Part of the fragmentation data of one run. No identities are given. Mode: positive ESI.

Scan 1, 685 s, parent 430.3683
93.070=999
133.101=864
151.112=570
430.363=529
168.139=470
81.070=218
98.097=178
110.096=160
107.085=157
95.086=123
150.128=115
105.070=114
109.101=108
311.295=92
83.086=91
91.054=78
121.101=75
149.096=70

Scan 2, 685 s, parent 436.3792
172.133=999
154.123=870
171.138=220
109.101=150
87.044=91
95.086=41
137.096=40

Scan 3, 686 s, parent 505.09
418.996=999
299.062=380
91.057=328
167.056=231
402.964=144
400.984=136
149.045=83

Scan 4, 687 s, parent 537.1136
371.065=999
418.996=759
299.062=556
282.279=483
91.057=415
225.043=277
285.009=236
167.056=196
107.052=185
297.045=176
223.066=131
281.297=88
282.992=76
299.305=76
283.031=68
402.964=55
150.129=53
213.774=51
388.699=51

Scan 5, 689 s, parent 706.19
355.070=999
299.061=946
91.058=659
285.010=558
359.029=507
225.043=307
223.064=277
373.064=240
371.063=192
167.056=183
429.091=154
281.052=105
372.067=94
415.036=90
268.978=89
239.096=89
344.978=67
283.031=67
243.070=63
149.045=63
227.023=53
447.347=53

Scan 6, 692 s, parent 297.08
283.029=999
264.150=225
281.054=148
196.792=124
119.079=116

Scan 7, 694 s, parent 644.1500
237.079=999
167.056=364
91.057=360
299.062=341
563.076=337
387.061=233
475.005=222
359.029=215
371.065=195
418.996=160
149.045=139
293.087=103
223.063=95
493.015=82
225.043=80
313.041=80
107.052=80
297.047=78
357.013=64
282.995=57
239.096=49
253.074=43

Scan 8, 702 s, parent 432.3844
93.070=999
133.101=980
151.112=619
168.139=497
98.097=305
107.086=209
81.070=200
282.279=178
110.097=166
150.128=158
91.054=104
109.101=99
105.070=90
125.096=75
136.112=67
95.086=60
135.117=59
97.101=55
83.086=49
265.253=45
247.243=45
108.081=40

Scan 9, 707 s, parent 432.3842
93.070=999
133.101=859
151.112=647
168.139=558
110.097=191
432.385=182
282.279=176
98.097=166
150.128=161
81.070=117
107.086=113
91.054=89
105.070=73
109.101=62
97.101=60
125.096=47
265.254=47
247.243=47
95.086=44

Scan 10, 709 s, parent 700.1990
427.074=999
91.058=764
355.071=663
293.088=522
285.009=430
359.029=399
297.046=389
353.055=370
299.062=365
339.003=357
167.056=303
225.044=282
237.079=253
223.064=248
501.092=149
371.102=135
443.105=115
149.045=108
268.979=104
373.044=100
313.077=99
367.106=56

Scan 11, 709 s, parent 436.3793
172.133=999
140.107=491
95.086=188
97.101=101
123.081=44

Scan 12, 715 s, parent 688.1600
299.061=999
91.057=914
355.071=834
167.056=722
418.996=650
415.037=620
359.029=493
344.977=460
285.010=330
225.043=325
223.064=318
239.096=297
149.045=273
460.952=227
534.971=168
431.030=161
429.089=155
373.081=124
400.985=109
281.052=102
489.054=99
478.964=64

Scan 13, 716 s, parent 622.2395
423.133=999
91.057=679
223.064=617
355.071=553
225.043=525
291.127=504
285.010=447
299.061=393
283.030=390
159.120=381
227.022=320
439.165=274
93.037=233
285.046=228
81.070=203
367.124=172
268.979=166
341.055=164
371.101=135
447.346=109
77.042=96
75.026=89

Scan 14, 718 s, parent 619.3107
619.312=999
499.361=174
477.556=40
507.861=34
116.882=34
134.102=33

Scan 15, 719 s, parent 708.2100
91.058=999
299.061=760
355.071=651
301.058=465
357.068=412
359.068=406
285.007=352
287.007=351
223.064=328
225.044=309
358.068=263
361.028=228
363.028=227
93.054=219
227.041=189
362.027=169
289.007=165
302.062=165
300.063=142
359.028=125
169.053=93
167.056=85

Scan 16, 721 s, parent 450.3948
186.149=999
154.123=563
109.101=113
432.370=53

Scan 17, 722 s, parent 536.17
299.061=999
167.056=324
344.977=163
149.045=139
91.057=128
415.037=119
281.051=103
359.029=87
239.095=86
283.030=73
225.043=53
223.064=40

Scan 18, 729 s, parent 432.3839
136.112=999
119.086=861
168.139=429
93.070=397
151.112=345
91.054=244
400.357=74
95.086=57
109.065=45

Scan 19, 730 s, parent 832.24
355.070=999
299.062=902
91.057=648
239.095=586
167.056=443
285.010=437
359.029=314
225.043=286
344.977=155
373.082=139
221.085=130
149.045=130
415.038=115
418.996=111
281.049=107
429.089=85
268.978=77
283.030=69
114.074=61
227.023=42
303.021=40

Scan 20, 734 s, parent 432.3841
136.112=999
119.086=766
168.139=467
93.070=369
151.112=364
91.054=219
400.357=88
110.097=59
138.128=55
95.086=51
90.977=41

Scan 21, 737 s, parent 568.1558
299.062=999
181.071=974
519.103=873
297.046=739
344.977=478
415.037=400
163.061=329
167.056=254
91.058=236
237.079=231
359.029=146
186.149=123
149.045=102
283.030=98
281.051=79
107.052=63

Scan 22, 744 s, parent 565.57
282.279=999
310.310=968
309.326=292
281.295=289
299.306=206
327.337=187
565.565=117

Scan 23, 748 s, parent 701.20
237.080=999
238.080=493
91.057=265
430.090=253
360.029=245
359.029=236
167.056=138
429.089=131
356.071=114
355.070=109
181.071=104
239.095=98
299.061=94
225.043=85
285.010=73
300.063=60
286.010=51
226.044=42
149.045=42
223.064=41

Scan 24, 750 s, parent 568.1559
519.103=999
181.071=586
344.977=524
415.038=414
297.046=224
299.062=214
167.056=201
91.058=194
163.061=193
237.080=109
163.076=88
105.034=71
359.029=68
149.045=62
107.053=61
431.031=59

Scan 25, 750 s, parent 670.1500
299.062=999
91.057=813
167.056=778
239.095=596
415.037=518
344.977=513
149.045=277
460.952=229
359.029=171
478.963=148
221.085=140
475.003=129
355.070=125
225.043=112
285.010=108
281.051=107
549.023=96
283.030=91
114.074=59
223.064=43
493.013=41

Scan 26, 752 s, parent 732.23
237.079=999
429.088=128
359.029=124
91.058=93
355.070=85
223.064=40

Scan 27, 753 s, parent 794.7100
794.712=999
457.377=179
513.439=166
237.079=56
238.082=32
154.123=32
91.058=30
357.069=26
223.064=26
225.043=11
457.434=11
356.074=11
248.165=10
355.072=9
239.078=9
299.061=8
485.409=8
301.062=8
285.010=8
283.694=7
720.670=7

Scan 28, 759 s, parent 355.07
91.057=999
285.010=766
355.071=724
268.979=201
82.945=167
90.977=160
303.020=159
114.073=79
158.965=46

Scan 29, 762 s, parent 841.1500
841.156=999
91.058=370
167.056=171
357.069=100
420.991=60
421.994=57
299.061=52
169.053=51
300.063=51
301.060=48
362.027=44
355.067=41
225.043=39
358.069=39
302.060=38
356.074=35
227.041=35
286.010=34
415.036=33
285.009=33
287.006=32
93.054=32

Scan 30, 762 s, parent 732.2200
237.080=999
239.077=193
238.080=181
355.070=147
299.062=130
253.074=110
91.057=85
359.029=83
285.010=67
223.064=62
429.089=61

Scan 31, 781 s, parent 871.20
871.203=999
91.058=165
357.067=108
299.062=98
358.067=92
301.060=88
237.080=69
356.075=68
287.008=57
361.030=57
302.062=56
362.029=53
355.072=53
360.031=48
238.080=46
300.061=44
285.009=41
239.077=29
167.056=28
359.068=28
225.063=27
359.029=23

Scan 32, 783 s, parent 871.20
871.203=999
226.952=173
91.057=165
357.066=60
355.071=54
358.068=47
90.977=46
237.082=44
299.063=43
238.079=42
376.082=41
356.070=37
167.056=37
757.316=35
144.076=32
472.576=32

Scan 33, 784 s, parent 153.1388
153.139=999
89.002=189
98.007=66
117.960=46
112.018=46
101.011=29
135.970=28
140.976=18
79.997=10
100.014=8
118.967=8
88.004=8

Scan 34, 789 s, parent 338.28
338.284=999
232.928=289
250.939=137
204.933=48
214.917=39
84.960=32
176.938=26
222.944=23
158.928=19
255.944=18

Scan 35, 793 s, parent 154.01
112.967=999
84.960=599
90.001=494
130.978=380
99.006=320
101.011=311
130.989=277
102.970=244
112.979=181
89.002=155
99.987=152
113.964=143
89.962=141
90.020=117
89.951=105
137.968=71
113.017=68
119.957=65
120.981=61
117.997=57
131.974=56
112.039=55

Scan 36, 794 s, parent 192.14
119.049=999
192.138=805
128.019=100
100.076=61

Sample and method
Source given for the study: environmental samples
Mass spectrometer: Q Exactive
This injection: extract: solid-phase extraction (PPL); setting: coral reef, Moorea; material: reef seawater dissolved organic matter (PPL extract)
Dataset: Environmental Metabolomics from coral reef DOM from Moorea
